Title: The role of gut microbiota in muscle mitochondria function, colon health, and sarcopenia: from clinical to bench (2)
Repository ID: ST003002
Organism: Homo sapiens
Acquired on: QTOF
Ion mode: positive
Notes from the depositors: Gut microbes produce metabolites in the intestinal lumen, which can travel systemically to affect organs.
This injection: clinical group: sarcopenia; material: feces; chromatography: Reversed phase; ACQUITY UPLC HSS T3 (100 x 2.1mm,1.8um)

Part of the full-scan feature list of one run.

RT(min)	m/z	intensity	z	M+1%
1.50	112.1	5.6e2	-	-
1.51	268.1	4.2e2	-	-
1.52	84.1	5.5e2	-	-
1.52	107.0	3.6e2	-	-
1.52	61.0	3.0e2	-	-
1.53	345.2	4.0e2	-	-
1.54	74.9	3.7e2	-	-
1.54	247.0	6.6e2	-	-
1.54	288.0	6.0e2	-	-
1.54	91.0	4.6e2	-	-
1.54	284.0	4.6e2	-	-
1.54	69.5	4.2e2	-	-
1.54	136.1	2.8e2	-	-
1.55	206.0	8.6e2	-	-
1.55	164.1	5.6e2	-	-
1.55	257.2	3.5e2	-	-
1.55	148.9	3.2e2	-	-
1.55	195.0	2.9e2	-	-
1.56	210.1	1.2e3	-	-
1.56	125.0	4.3e2	-	-
1.57	141.0	8.5e2	-	-
1.57	166.1	8.0e2	-	-
1.57	84.1	5.8e2	-	-
1.57	337.2	4.6e2	-	-
1.57	127.0	3.6e2	-	-
1.57	189.1	2.8e2	-	-
1.58	180.1	5.6e2	-	-
1.58	120.1	3.4e2	-	-
1.59	188.1	8.2e2	-	-
1.59	229.1	6.8e2	-	-
1.59	183.1	4.6e2	-	-
1.59	216.0	4.0e2	-	-
1.59	100.0	1.2e3	-	-
1.59	72.1	1.2e3	-	-
1.59	264.1	8.0e2	-	-
1.59	184.1	7.9e2	-	-
1.59	177.1	3.5e2	-	-
1.59	159.0	3.1e2	-	-
1.60	103.0	9.4e2	-	-
1.60	267.1	6.3e2	-	-
1.60	183.1	5.9e2	-	-
1.60	290.1	4.1e2	-	-
1.60	206.0	3.3e2	-	-
1.60	223.1	2.8e2	-	-
1.60	109.0	2.6e2	-	-
1.61	125.0	5.4e2	-	-
1.61	322.2	5.3e2	-	-
1.61	241.1	4.0e2	-	-
1.61	368.2	3.3e2	-	-
1.62	71.0	9.1e2	-	-
1.62	329.3	5.7e2	-	-
1.62	91.0	3.5e2	-	-
1.63	158.0	7.4e2	-	-
1.63	53.0	7.0e2	-	-
1.63	331.9	5.4e2	-	-
1.63	84.1	4.8e2	-	-
1.63	200.1	4.6e2	-	-
1.63	116.0	4.2e2	-	-
1.63	191.0	4.0e2	-	-
1.64	273.2	3.3e2	-	-
1.64	315.2	3.1e2	-	-
1.65	71.0	1.0e3	-	-
1.65	199.1	5.4e2	-	-
1.65	242.1	4.8e2	-	-
1.65	170.1	3.9e2	-	-
1.65	259.9	3.3e2	-	-
1.65	212.1	3.2e2	-	-
1.65	81.1	2.7e2	-	-
1.66	272.9	4.4e2	-	-
1.66	191.0	4.3e2	-	-
1.66	229.9	2.5e2	-	-
1.67	172.0	8.4e2	-	-
1.67	94.0	4.1e2	-	-
1.67	263.0	3.6e2	-	-
1.67	124.1	3.6e2	-	-
1.67	254.1	3.3e2	-	-
1.67	285.1	3.3e2	-	-
1.67	59.0	2.7e2	-	-
1.68	108.0	4.0e2	-	-
1.68	233.0	3.6e2	-	-
1.68	213.0	2.8e2	-	-
1.69	154.0	4.3e2	-	-
1.69	112.0	3.9e2	-	-
1.69	133.9	3.3e2	-	-
1.69	304.9	2.6e2	-	-
1.69	146.1	8.0e2	-	-
1.69	129.0	3.4e2	-	-
1.69	277.1	3.3e2	-	-
1.69	186.0	3.0e2	-	-
1.69	213.1	2.9e2	-	-
1.70	225.1	6.3e2	-	-
1.71	119.0	1.2e3	-	-
1.71	172.0	6.6e2	-	-
1.71	231.1	3.2e2	-	-
1.73	143.1	1.3e3	-	-
1.73	153.0	6.9e2	-	-
1.73	87.0	4.9e2	-	-
1.73	187.1	4.0e2	-	-
1.73	69.1	3.7e2	-	-
1.73	281.1	3.7e2	-	-
1.74	215.1	8.3e2	-	-
1.74	170.0	7.7e2	-	-
1.74	125.0	4.6e2	-	-
1.74	211.1	7.0e2	-	-
1.74	159.1	6.8e2	-	-
1.74	122.1	4.3e2	-	-
1.74	74.1	4.2e2	-	-
1.74	81.1	4.1e2	-	-
1.74	298.1	3.1e2	-	-
1.74	212.1	3.0e2	-	-
1.75	311.2	5.5e2	-	-
1.75	139.1	3.5e2	-	-
1.75	147.0	3.0e2	-	-
1.75	319.2	2.7e2	-	-
1.76	151.1	7.2e2	-	-
1.76	249.1	4.8e2	-	-
1.76	101.1	3.7e2	-	-
1.76	127.1	3.5e2	-	-
1.76	239.1	3.4e2	-	-
1.77	246.1	9.0e2	-	-
1.77	170.1	5.4e2	-	-
1.77	192.1	4.8e2	-	-
1.77	368.2	4.7e2	-	-
1.77	114.1	4.1e2	-	-
1.78	173.1	6.7e2	-	-
1.78	366.2	6.4e2	-	-
1.78	329.2	4.5e2	-	-
1.78	191.1	4.3e2	-	-
1.78	159.1	3.1e2	-	-
1.78	273.1	2.5e2	-	-
1.79	173.2	8.8e2	-	-
1.79	195.1	3.2e2	-	-
1.79	289.0	3.9e2	-	-
1.80	280.0	6.0e2	-	-
1.80	279.0	4.5e2	-	-
1.81	260.2	1.3e3	-	-
1.81	339.0	1.2e3	-	-
1.81	175.0	1.1e3	-	-
1.81	210.0	9.5e2	-	-
1.81	369.1	9.5e2	-	-
1.81	248.1	6.1e2	-	-
1.81	188.1	5.9e2	-	-
1.81	295.1	5.4e2	-	-
1.81	780.3	5.2e2	-	-
1.81	290.2	3.9e2	-	-
1.81	228.1	2.8e2	-	-
1.82	267.0	1.2e3	-	-
1.82	275.2	9.2e2	-	-
1.82	286.0	5.9e2	-	-
1.82	119.1	4.0e2	-	-
1.82	302.0	3.8e2	-	-
1.82	91.0	3.6e2	-	-
1.83	390.7	4.1e2	-	-
1.83	200.1	2.5e2	-	-
1.84	250.1	5.3e2	-	-
1.84	127.0	1.2e3	-	-
1.84	282.1	9.0e2	-	-
1.84	258.2	7.4e2	-	-
1.84	125.0	5.6e2	-	-
1.84	146.1	5.2e2	-	-
1.84	154.0	4.6e2	-	-
1.84	242.1	3.6e2	-	-
1.84	164.1	2.3e2	-	-
1.85	250.1	2.8e2	-	-
1.86	218.1	6.9e2	-	-
1.87	320.2	5.3e2	-	-
1.87	316.2	4.3e2	-	-
1.87	81.0	4.0e2	-	-
1.87	97.0	3.7e2	-	-
1.87	74.1	3.5e2	-	-
1.87	138.0	2.8e2	-	-
1.88	71.0	8.5e2	-	-
1.88	139.1	7.0e2	-	-
1.88	265.1	4.0e2	-	-
1.88	400.1	1.1e3	-	-
1.88	146.1	5.4e2	-	-
1.88	194.1	4.0e2	-	-
1.88	225.1	3.5e2	-	-
1.88	87.9	3.4e2	-	-
1.88	332.2	2.7e2	-	-
1.88	157.1	2.6e2	-	-
1.89	231.1	1.1e3	-	-
1.89	217.0	4.5e2	-	-
1.89	304.2	3.8e2	-	-
1.89	190.0	3.6e2	-	-
1.89	209.1	3.1e2	-	-
1.90	249.1	1.0e3	-	-
1.90	158.1	7.1e2	-	-
1.90	299.2	4.0e2	-	-
1.90	283.1	3.8e2	-	-
1.90	155.1	3.8e2	-	-
1.90	299.1	3.4e2	-	-
1.91	244.1	6.2e2	-	-
1.91	78.0	4.9e2	-	-
1.91	258.2	4.5e2	-	-
1.91	112.1	4.2e2	-	-
1.91	127.1	4.2e2	-	-
1.91	134.0	3.6e2	-	-
1.92	240.1	7.1e2	-	-
1.92	289.9	6.0e2	-	-
